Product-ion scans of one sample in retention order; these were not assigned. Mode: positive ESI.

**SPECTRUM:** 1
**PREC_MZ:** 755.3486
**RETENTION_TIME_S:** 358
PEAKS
89.0596 / 4
146.0633 / 4
177.1157 / 5
253.1985 / 14
254.1962 / 4
313.2191 / 5
455.2469 / 7
515.2612 / 7
516.2590 / 5
573.2977 / 4
635.3009 / 16
693.3566 / 4
695.3202 / 20
696.3206 / 8
751.3914 / 4
753.3697 / 19
753.4983 / 100
755.3483 / 92

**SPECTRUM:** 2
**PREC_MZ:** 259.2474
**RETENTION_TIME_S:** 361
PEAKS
90.0549 / 5
137.1338 / 4
212.2374 / 14
230.2478 / 100
231.2505 / 15
240.2330 / 40
241.2375 / 10
259.2453 / 43

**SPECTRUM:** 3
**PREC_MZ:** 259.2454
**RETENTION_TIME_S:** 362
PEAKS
90.0565 / 3
212.2383 / 15
230.2489 / 100
231.2486 / 10
240.2334 / 25
241.2389 / 7
259.2486 / 42

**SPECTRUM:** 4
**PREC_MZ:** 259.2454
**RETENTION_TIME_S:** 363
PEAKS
85.1014 / 4
90.0509 / 3
127.1073 / 3
174.0119 / 3
175.0631 / 3
212.2376 / 12
230.2478 / 100
231.2512 / 31
232.2572 / 5
240.2336 / 48
240.8407 / 3
240.9096 / 3
241.2329 / 6
259.2465 / 56

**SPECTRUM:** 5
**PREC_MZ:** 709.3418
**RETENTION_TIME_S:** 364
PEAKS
133.0880 / 10
144.0779 / 8
184.0717 / 23
320.3428 / 9
409.2367 / 9
454.3235 / 8
469.2518 / 16
470.2776 / 8
529.2726 / 13
585.6694 / 8
589.2959 / 27
649.3110 / 20
651.2756 / 9
705.4280 / 13
707.3727 / 37
707.4343 / 9
707.4877 / 8
709.3442 / 100

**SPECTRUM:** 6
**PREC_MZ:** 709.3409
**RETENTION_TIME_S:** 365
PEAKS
89.0614 / 8
118.0859 / 11
121.0651 / 10
227.1547 / 8
265.8345 / 8
301.8495 / 8
309.2278 / 7
327.2417 / 9
409.2329 / 14
469.2594 / 12
529.2755 / 16
531.2943 / 10
589.2967 / 14
649.3368 / 13
650.3239 / 11
707.3662 / 16
707.4467 / 15
709.3458 / 100

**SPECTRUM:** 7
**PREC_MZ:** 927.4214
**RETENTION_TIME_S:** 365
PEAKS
169.1027 / 12
190.0695 / 10
279.2206 / 11
342.7536 / 10
426.2845 / 14
447.2502 / 15
565.3091 / 13
567.3049 / 14
627.3074 / 15
687.3347 / 13
692.6156 / 10
807.3784 / 12
826.5852 / 12
867.3914 / 10
868.4017 / 17
925.3595 / 13
925.4401 / 64
927.4178 / 100

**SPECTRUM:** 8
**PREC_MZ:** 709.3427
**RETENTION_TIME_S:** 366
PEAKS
87.0416 / 10
129.0680 / 11
134.0935 / 9
165.0932 / 16
184.0706 / 10
247.2084 / 9
310.1483 / 8
317.8550 / 8
411.2426 / 10
469.2557 / 11
529.2827 / 12
589.3051 / 15
590.2925 / 9
600.0199 / 8
649.3172 / 32
650.3080 / 9
706.4094 / 16
709.3466 / 100

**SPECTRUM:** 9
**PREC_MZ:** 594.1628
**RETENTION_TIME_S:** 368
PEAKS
89.0605 / 30
121.0584 / 10
133.0688 / 10
133.0869 / 24
149.0245 / 24
167.0986 / 10
193.0523 / 21
253.1479 / 10
276.1374 / 10
477.2818 / 11
539.9705 / 12
556.8566 / 17
558.2878 / 12
576.7464 / 10
577.0896 / 12
577.1382 / 100
578.1460 / 28
585.6887 / 14

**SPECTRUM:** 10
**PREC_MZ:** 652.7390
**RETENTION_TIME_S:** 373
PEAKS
85.0990 / 22
89.0588 / 56
133.0867 / 100
144.0753 / 20
146.0938 / 21
177.1123 / 78
221.1392 / 20
232.1315 / 24
247.2037 / 34
287.1712 / 23
291.2326 / 26
407.1989 / 29
451.2320 / 25
509.4634 / 34
646.7182 / 22
650.7457 / 40
651.0812 / 50
652.7330 / 67

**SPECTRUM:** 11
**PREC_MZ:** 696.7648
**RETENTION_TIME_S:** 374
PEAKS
89.0608 / 45
133.0862 / 89
144.0745 / 20
177.1103 / 20
221.1342 / 15
247.2024 / 15
311.2013 / 15
451.2294 / 15
457.2610 / 16
552.5374 / 100
553.5370 / 46
577.2998 / 22
637.3182 / 50
638.3437 / 14
694.5632 / 16
694.7732 / 45
695.1085 / 39
696.7609 / 71

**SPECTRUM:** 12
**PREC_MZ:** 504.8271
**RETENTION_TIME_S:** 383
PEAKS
85.1024 / 35
89.0599 / 92
121.0645 / 48
127.1465 / 43
131.0689 / 26
133.0849 / 100
155.1008 / 29
165.0887 / 35
177.1136 / 64
193.1180 / 22
209.1167 / 23
221.1391 / 25
247.2025 / 32
254.1452 / 39
291.2310 / 34
333.2198 / 41
433.7526 / 37
496.8144 / 42

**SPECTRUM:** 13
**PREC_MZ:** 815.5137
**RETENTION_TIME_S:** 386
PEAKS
87.0422 / 1
89.0595 / 2
117.0921 / 1
131.0727 / 1
133.0858 / 3
134.0892 / 1
177.1114 / 1
184.0756 / 5
230.1150 / 1
247.2054 / 1
729.4019 / 3
730.4036 / 1
811.4012 / 1
811.5601 / 5
812.4104 / 1
812.5518 / 2
813.4073 / 1
815.5126 / 100

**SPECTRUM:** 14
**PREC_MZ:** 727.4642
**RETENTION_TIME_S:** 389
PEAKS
89.0602 / 2
133.0881 / 3
425.2660 / 3
463.2487 / 2
485.2905 / 6
545.3052 / 4
605.3271 / 4
606.3448 / 2
641.3488 / 4
665.3541 / 10
666.3558 / 4
723.3928 / 2
723.5007 / 2
724.4124 / 2
724.5118 / 2
725.3705 / 46
725.4968 / 2
727.4598 / 100

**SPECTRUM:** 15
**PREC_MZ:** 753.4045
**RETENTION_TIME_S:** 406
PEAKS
133.1024 / 3
157.1236 / 2
177.1096 / 2
453.3004 / 3
510.3289 / 2
513.3188 / 4
514.3207 / 2
573.3433 / 4
574.3412 / 3
633.3615 / 9
634.3535 / 3
693.3737 / 12
694.3863 / 6
734.4343 / 3
749.4182 / 3
751.4269 / 21
751.5135 / 27
753.4037 / 100

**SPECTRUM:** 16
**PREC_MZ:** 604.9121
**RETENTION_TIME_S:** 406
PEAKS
87.0412 / 16
89.0612 / 56
97.1009 / 15
133.0827 / 50
177.1106 / 34
210.1199 / 17
236.1353 / 16
254.1444 / 22
265.1785 / 15
315.2836 / 19
320.1857 / 17
430.2468 / 18
505.3035 / 25
568.3259 / 16
584.9593 / 15
587.4240 / 25
596.3930 / 46
604.9084 / 100

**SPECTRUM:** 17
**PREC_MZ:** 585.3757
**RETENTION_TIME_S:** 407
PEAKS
89.0588 / 21
102.0665 / 8
113.1307 / 8
124.0792 / 8
133.0848 / 21
165.0893 / 10
166.0881 / 13
254.1181 / 8
439.2577 / 9
462.2878 / 8
522.3135 / 17
574.3720 / 16
574.8890 / 21
582.3372 / 38
582.8951 / 17
583.3519 / 15
583.4031 / 18
585.3734 / 100

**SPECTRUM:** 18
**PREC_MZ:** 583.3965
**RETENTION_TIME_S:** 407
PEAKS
89.0594 / 11
133.0840 / 13
177.1091 / 4
301.2183 / 5
341.2487 / 4
345.2433 / 4
401.2686 / 13
402.2643 / 3
461.2896 / 13
462.2915 / 4
480.8001 / 4
521.3054 / 26
522.3120 / 9
574.3680 / 3
574.8770 / 8
581.3295 / 100
583.3958 / 8

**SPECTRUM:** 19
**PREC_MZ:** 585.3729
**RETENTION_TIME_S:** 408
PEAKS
89.0595 / 23
133.0852 / 22
144.0768 / 8
175.0962 / 8
221.1353 / 10
279.8338 / 7
289.1600 / 8
402.2705 / 20
461.2875 / 7
462.2962 / 7
522.3143 / 12
574.3763 / 15
574.8834 / 10
582.3328 / 75
582.8959 / 16
583.3326 / 25
583.3966 / 7
585.3755 / 100

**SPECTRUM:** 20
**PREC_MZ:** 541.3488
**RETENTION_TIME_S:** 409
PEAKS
87.0462 / 4
89.0596 / 10
133.0854 / 9
166.0896 / 8
177.1109 / 9
188.1049 / 7
221.1374 / 7
254.1342 / 4
333.1898 / 4
439.2467 / 3
530.3503 / 5
530.8574 / 15
531.3694 / 3
531.8583 / 4
538.8701 / 13
539.3109 / 3
539.3636 / 9
541.3469 / 100

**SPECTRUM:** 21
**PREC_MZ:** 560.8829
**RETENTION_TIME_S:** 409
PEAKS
79.0565 / 30
87.0417 / 20
89.0591 / 56
133.0857 / 34
135.1160 / 31
141.1614 / 22
163.1519 / 41
176.8062 / 21
177.1135 / 45
210.1198 / 44
232.1373 / 31
276.1596 / 41
379.2870 / 45
439.3015 / 36
552.3609 / 45
552.8784 / 27
559.3383 / 26
560.8801 / 100

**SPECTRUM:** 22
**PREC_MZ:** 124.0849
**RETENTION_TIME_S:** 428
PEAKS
83.0592 / 4
84.0551 / 5
95.0481 / 3
124.0869 / 100

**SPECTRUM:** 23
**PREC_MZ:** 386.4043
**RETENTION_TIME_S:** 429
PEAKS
109.0985 / 15
110.0978 / 10
121.1002 / 24
123.0599 / 12
135.1198 / 14
149.1297 / 10
178.1160 / 11
261.1810 / 12
338.3770 / 40
345.2049 / 10
350.3868 / 17
351.3902 / 10
366.3755 / 50
367.3703 / 25
368.3881 / 100
369.3961 / 31
370.4004 / 19
384.3840 / 23

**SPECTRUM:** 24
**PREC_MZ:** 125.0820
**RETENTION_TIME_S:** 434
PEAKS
124.0392 / 11
124.0877 / 100
125.0825 / 22

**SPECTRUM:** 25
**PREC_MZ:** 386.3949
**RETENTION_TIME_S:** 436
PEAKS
197.1029 / 11
207.2110 / 8
232.2086 / 8
277.2934 / 9
280.2992 / 8
318.7716 / 6
338.3435 / 8
339.3871 / 8
350.3785 / 25
366.7177 / 9
367.3665 / 7
368.3919 / 100
368.6825 / 8
369.3909 / 9
370.3880 / 8
371.3658 / 9
384.3853 / 27
386.3967 / 70

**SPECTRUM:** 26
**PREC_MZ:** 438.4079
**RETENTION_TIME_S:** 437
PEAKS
98.9834 / 6
107.0475 / 2
136.9211 / 2
150.1253 / 2
162.1276 / 5
240.1804 / 2
242.2600 / 2
243.2061 / 2
256.2118 / 3
308.2408 / 3
317.2471 / 3
331.8252 / 2
333.8802 / 3
377.2624 / 6
378.2798 / 2
423.3856 / 3
436.3932 / 55
438.4104 / 100

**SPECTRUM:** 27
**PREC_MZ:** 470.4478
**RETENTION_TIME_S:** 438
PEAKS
84.0797 / 100
164.1539 / 18
186.1818 / 17
192.1837 / 13
235.2091 / 14
274.2691 / 20
315.8101 / 14
413.3255 / 43
414.3237 / 24
447.7867 / 18
467.3054 / 14
467.4437 / 14
467.4840 / 23
467.7749 / 14
467.8274 / 16
468.2687 / 15
468.3448 / 14
468.4225 / 86

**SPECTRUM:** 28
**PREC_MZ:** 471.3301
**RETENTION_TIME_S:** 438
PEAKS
84.0803 / 12
87.0428 / 1
93.0676 / 1
148.1209 / 1
200.1492 / 1
237.2330 / 1
294.2071 / 1
363.1283 / 1
388.0483 / 1
414.3334 / 2
442.3580 / 1
467.1811 / 1
468.4177 / 5
469.0565 / 1
469.4232 / 3
469.4687 / 1
469.7793 / 1
471.3299 / 100

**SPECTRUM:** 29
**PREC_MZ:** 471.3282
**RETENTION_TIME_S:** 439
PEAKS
84.0791 / 9
90.0667 / 1
141.0709 / 1
143.0844 / 1
176.1564 / 1
209.0910 / 1
239.1049 / 1
316.2286 / 1
363.1817 / 1
369.1322 / 1
383.3167 / 1
411.3056 / 1
413.3284 / 4
423.0945 / 1
468.3202 / 2
468.4242 / 2
469.4340 / 4
471.3289 / 100

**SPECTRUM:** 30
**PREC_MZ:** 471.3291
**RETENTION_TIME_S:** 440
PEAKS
84.0805 / 11
87.0742 / 2
131.0867 / 1
179.1468 / 2
183.1749 / 2
184.0746 / 2
188.0982 / 2
299.2607 / 2
348.2259 / 2
367.2833 / 2
377.3035 / 3
408.2744 / 2
410.2867 / 3
413.3193 / 4
468.3268 / 2
468.4258 / 4
469.4448 / 4
471.3287 / 100

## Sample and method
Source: Homo sapiens
Instrument: maXis
Study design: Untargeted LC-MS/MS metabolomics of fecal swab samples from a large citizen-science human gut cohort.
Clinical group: unhealthy (not otherwise specified)
Extract: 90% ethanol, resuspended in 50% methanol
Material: feces
Title: AmericanGut3K dataset
Accession: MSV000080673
